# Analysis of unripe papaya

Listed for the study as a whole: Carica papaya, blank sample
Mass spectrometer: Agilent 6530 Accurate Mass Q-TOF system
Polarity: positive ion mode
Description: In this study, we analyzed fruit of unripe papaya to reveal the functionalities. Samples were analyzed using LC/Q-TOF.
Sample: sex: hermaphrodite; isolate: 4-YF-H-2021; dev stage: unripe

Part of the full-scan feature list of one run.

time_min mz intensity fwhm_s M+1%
1.96 511.157 7.6e3 3 39
1.96 609.131 4.3e3 3 -
1.97 310.127 9.3e4 7 -
1.97 252.105 1.9e4 8 -
1.98 262.100 1.0e4 7 -
1.98 497.141 8.4e3 3 37
1.98 265.102 5.7e3 6 -
1.98 249.110 4.6e3 4 -
1.98 273.103 2.6e4 6 -
1.98 234.095 1.5e4 7 -
1.98 328.104 5.2e3 6 -
1.98 166.052 5.1e3 7 -
1.99 266.121 2.6e5 5 11
1.99 248.110 3.2e4 5 -
1.99 279.116 1.3e4 6 -
1.99 448.163 8.1e3 5 22
1.99 475.172 1.2e5 4 -
1.99 282.113 3.1e4 6 15
1.99 476.167 4.0e4 4 22
1.99 462.177 1.5e4 4 -
1.99 432.166 1.4e4 4 18
1.99 264.104 9.5e3 7 -
2.00 707.202 5.4e3 8 -
2.00 446.182 1.1e4 4 20
2.01 490.172 4.4e4 4 22
2.01 739.154 4.7e3 7 -
2.01 276.116 3.6e4 6 -
2.01 236.110 5.5e3 7 -
2.02 129.064 1.1e4 5 -
2.03 381.075 7.2e4 7 14
2.03 696.217 2.2e4 5 70
2.03 219.024 1.2e4 7 -
2.03 205.112 4.5e3 2 -
2.03 271.079 4.3e3 6 -
2.03 361.149 2.3e4 6 -
2.03 198.095 2.2e4 7 9
2.03 533.150 1.1e4 6 51
2.03 704.206 1.1e4 5 55
2.03 805.175 8.1e3 7 46
2.03 325.109 5.4e4 6 15
2.03 163.058 2.6e4 6 -
2.03 289.086 1.7e4 6 -
2.03 204.084 1.0e4 9 -
2.03 712.193 7.3e3 4 62
2.03 97.028 6.7e3 7 -
2.03 161.090 5.4e3 6 -
2.03 522.196 5.3e3 5 34
2.03 99.043 5.2e3 6 -
2.03 867.273 4.9e3 4 92
2.04 127.038 4.6e4 6 8
2.04 145.048 3.5e4 6 -
2.04 525.161 2.7e4 5 51
2.04 343.120 2.1e4 6 18
2.04 85.028 2.1e4 7 -
2.04 160.095 9.4e3 6 -
2.04 69.033 7.3e3 7 -
2.04 307.099 7.2e3 5 25
2.04 177.061 5.8e3 5 21
2.04 290.080 5.5e3 8 -
2.04 138.053 7.9e5 6 8
2.04 360.147 1.7e5 6 -
2.04 697.219 1.0e4 5 47
2.04 273.580 7.9e3 8 -
2.04 261.036 4.4e3 7 -
2.04 205.114 4.2e3 2 -
2.05 180.084 3.4e4 7 9
2.05 365.101 8.1e3 7 -
2.05 362.144 7.7e3 7 -
2.05 275.100 1.3e4 4 -
2.05 541.137 9.2e3 5 43
2.05 355.105 6.7e3 7 -
2.05 370.081 6.2e3 6 34
2.06 458.182 1.4e4 4 20
2.06 362.093 1.1e4 7 -
2.06 274.083 6.2e3 5 -
2.06 116.070 3.0e5 5 6
2.06 70.065 3.2e4 6 5
2.06 354.105 2.5e4 7 42
2.06 200.044 5.7e3 9 15
2.07 147.021 2.2e4 5 -
2.07 348.067 5.3e3 6 -
2.07 273.082 2.4e4 6 -
2.07 281.069 9.9e3 8 -
2.07 260.107 5.2e3 1 -
2.07 162.078 4.5e3 4 -
2.08 463.064 4.2e3 8 -
2.08 192.054 7.9e3 9 -
2.09 183.048 9.0e3 10 28
2.09 260.109 6.3e3 6 -
2.10 175.106 4.5e5 6 8
2.10 134.079 2.8e4 5 -
2.11 112.074 1.3e4 6 11
2.11 129.099 5.1e3 7 -
2.11 337.157 5.7e4 9 16
2.12 131.116 6.6e3 5 12
2.12 259.087 4.8e3 3 -
2.13 278.120 2.6e4 9 -
2.14 293.164 6.6e3 7 -
2.14 319.146 6.5e3 9 -
2.15 244.090 4.9e3 5 -
2.15 148.069 5.3e3 3 -
2.17 150.075 9.7e3 4 -
2.17 296.130 2.4e4 9 -
2.17 256.078 1.0e4 5 -
2.18 193.068 7.3e3 6 -
2.18 249.044 4.5e3 9 -
2.20 174.074 2.1e4 5 -
2.20 224.077 6.5e3 9 -
2.20 189.037 5.6e3 9 -
2.21 305.131 1.3e4 5 21
2.21 242.084 1.2e4 9 14
2.22 205.114 4.9e3 4 -
2.23 263.014 8.2e3 8 -
2.24 187.105 4.4e3 4 -
2.26 367.166 5.0e3 8 -
2.27 136.060 9.4e4 4 8
2.27 249.068 2.3e4 5 13
2.28 110.008 4.8e3 11 -
2.28 126.053 4.9e3 4 -
2.29 152.054 1.9e4 4 -
2.29 141.957 7.5e3 11 -
2.30 146.043 5.3e3 3 -
2.30 502.110 1.3e4 4 24
2.30 246.140 4.3e3 4 -
2.31 262.125 8.8e4 5 -
2.32 280.136 3.3e5 5 11
2.32 216.120 2.1e4 4 -
2.32 408.192 7.4e3 5 -
2.32 244.118 5.1e3 5 -
2.33 177.037 1.7e4 3 -
2.33 307.082 7.6e3 6 21
2.33 219.123 6.0e3 3 -
2.33 212.124 4.4e3 3 -
2.33 118.085 2.5e5 4 6
2.33 72.081 9.1e4 4 5
2.33 263.087 6.4e4 4 13
2.33 130.085 1.9e4 5 8
2.33 174.110 1.4e4 4 -
2.33 146.091 8.7e3 3 -
2.33 381.179 8.2e3 4 -
2.33 342.135 6.4e3 6 -
2.33 141.016 6.4e3 4 -
2.33 240.072 4.7e3 4 -
2.33 217.121 4.5e3 5 -
2.33 242.134 8.6e3 4 18
2.33 218.134 6.7e3 4 -
2.35 306.994 7.5e3 14 13
2.35 277.969 6.1e3 10 -
2.37 291.016 4.0e4 13 -
2.37 123.010 7.2e3 13 -
2.38 321.959 1.7e4 9 -
2.38 322.966 1.1e4 13 -
2.39 293.012 1.2e4 12 12
2.40 425.037 8.2e3 12 -
2.40 441.014 4.4e3 13 -
2.41 154.002 8.3e3 12 -
2.42 292.019 9.1e3 13 -
2.42 388.987 4.3e3 12 29
2.42 130.999 6.7e3 12 -
2.43 308.087 9.5e3 10 -
2.44 172.974 4.8e3 15 -
2.45 256.124 2.4e4 12 14
2.46 222.058 6.6e3 7 15
2.47 274.089 6.0e4 6 14
2.47 247.125 4.6e3 6 -
2.48 238.068 6.9e3 6 16
2.48 330.055 5.0e3 5 -
2.49 229.972 1.1e4 16 -
2.49 189.120 5.1e3 7 -
2.52 198.023 5.3e3 17 -
2.56 203.001 5.1e3 26 -
2.59 127.070 6.2e3 34 -
2.66 308.088 8.9e3 10 -
2.72 123.053 1.1e4 6 -
2.72 312.108 2.0e4 21 -
2.73 294.099 4.2e3 22 -
2.75 200.125 2.4e4 21 -
2.80 150.056 1.8e4 9 -
2.84 351.172 5.4e3 13 -
2.87 226.141 1.3e5 12 13
2.88 175.021 5.2e3 5 -
2.89 129.017 5.3e3 7 -
2.89 314.105 5.6e3 3 -
2.89 210.058 8.7e3 7 14
2.90 229.152 1.4e4 7 -
2.92 135.041 6.0e3 4 -
2.92 198.022 4.6e3 3 -
2.93 113.034 1.0e4 4 -
2.93 268.101 4.5e4 4 15
2.93 259.090 3.7e4 3 14
2.93 84.044 1.8e4 4 -
2.93 152.062 1.3e4 3 -
2.93 213.121 1.0e4 4 -
2.93 326.121 5.7e3 4 -
2.93 245.075 5.6e3 4 -
2.93 408.193 5.4e3 6 -
2.93 409.180 4.5e3 14 -
2.94 130.048 4.1e5 3 5
2.94 344.130 2.8e4 4 18
2.94 136.072 1.8e4 4 12
